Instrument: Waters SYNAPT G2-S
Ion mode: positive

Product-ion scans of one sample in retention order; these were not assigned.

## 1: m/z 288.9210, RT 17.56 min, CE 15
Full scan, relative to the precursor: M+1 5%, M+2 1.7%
112.921 37
128.865 35
129.875 65
139.049 51
149.904 59
156.884 47
172.864 37
175.009 37
179.000 57
196.859 47
196.871 100
211.866 33
214.880 43
231.829 63
246.884 37
250.915 73
253.902 29

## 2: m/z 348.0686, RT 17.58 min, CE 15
119.037 15
125.872 17
132.901 13
136.062 100
150.920 13
171.038 11
204.834 71
205.831 33
222.848 28
223.846 12
228.850 13
239.081 12
246.896 11
249.841 18
264.822 12
267.026 12
270.846 13
282.294 14
290.863 15
307.804 12
307.854 18
314.822 12

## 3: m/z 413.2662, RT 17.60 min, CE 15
204.835 46
212.845 19
212.915 16
257.818 22
262.769 43
265.805 37
267.846 34
276.848 18
278.854 16
283.801 16
293.802 18
301.141 18
307.767 19
309.800 17
327.808 17
329.817 17
349.795 18
355.800 100
357.794 33
365.859 16
367.827 17
372.688 18

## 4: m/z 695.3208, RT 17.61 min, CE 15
136.065 7
236.921 10
270.074 5
281.979 7
407.374 5
445.768 4
452.016 5
469.693 5
473.989 6
515.736 7
519.803 5
528.874 5
537.725 8
560.259 100
561.255 26
561.275 8
561.779 5
607.611 5
625.727 5
627.161 5
634.657 5
693.426 7

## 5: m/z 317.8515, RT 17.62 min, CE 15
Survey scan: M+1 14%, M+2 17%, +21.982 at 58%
120.953 34
123.927 47
132.904 29
153.999 54
157.895 29
178.081 49
181.098 28
187.884 38
188.916 41
190.874 49
196.026 29
199.126 29
200.794 28
200.873 35
213.878 34
218.853 100
220.883 40
221.868 43
233.960 31
254.874 28
257.862 31
261.851 41

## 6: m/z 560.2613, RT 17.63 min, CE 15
154.070 5
236.061 3
244.885 4
246.880 4
257.312 3
274.045 3
288.923 4
308.867 7
310.873 4
315.771 4
340.840 6
349.749 6
372.023 4
377.798 3
378.722 4
422.799 6
423.760 3
435.123 4
484.937 4
500.506 3
516.662 5
560.260 100

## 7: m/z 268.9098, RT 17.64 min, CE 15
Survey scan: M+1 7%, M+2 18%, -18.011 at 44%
135.001 95
156.890 77
156.895 77
168.009 44
170.870 49
170.876 35
199.927 40
209.872 54
210.875 100
232.897 44
233.040 35
251.901 44

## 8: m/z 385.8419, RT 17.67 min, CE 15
136.910 43
159.946 39
191.841 38
202.890 53
232.213 34
240.865 31
254.845 38
256.849 100
264.800 48
270.874 32
276.827 31
277.824 31
281.804 35
292.067 34
295.153 38
296.849 32
301.844 58
304.790 42
321.829 35
339.844 31
347.876 55
370.969 35

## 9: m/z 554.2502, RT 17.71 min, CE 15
287.958 60
292.159 51
312.782 60
329.843 36
330.802 53
336.817 43
352.840 64
371.839 40
385.898 87
395.798 35
399.777 39
409.768 34
416.766 43
420.765 37
422.237 51
422.776 48
426.335 47
451.772 48
500.224 64
519.224 36
536.238 100
551.790 49

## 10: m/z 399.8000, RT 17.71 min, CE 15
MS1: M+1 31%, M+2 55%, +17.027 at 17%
140.918 41
164.934 52
176.864 42
186.923 56
192.872 54
204.831 41
233.043 42
236.827 48
256.853 52
264.799 100
271.865 45
277.820 42
286.865 59
291.789 41
292.783 72
296.806 58
313.935 45
321.767 39
335.775 39
383.850 39
384.798 39
394.020 55

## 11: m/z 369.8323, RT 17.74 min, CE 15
104.058 36
134.903 61
141.975 32
141.985 43
157.891 35
218.861 44
225.832 40
235.863 100
244.787 32
250.804 43
252.834 33
254.875 87
260.864 35
268.883 93
284.880 41
296.798 33
306.800 35
309.798 32
310.799 45
311.812 53
315.795 32
331.917 36

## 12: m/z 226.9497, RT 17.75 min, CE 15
145.100 100
148.911 44
151.913 36
156.895 62
187.875 66
211.807 36
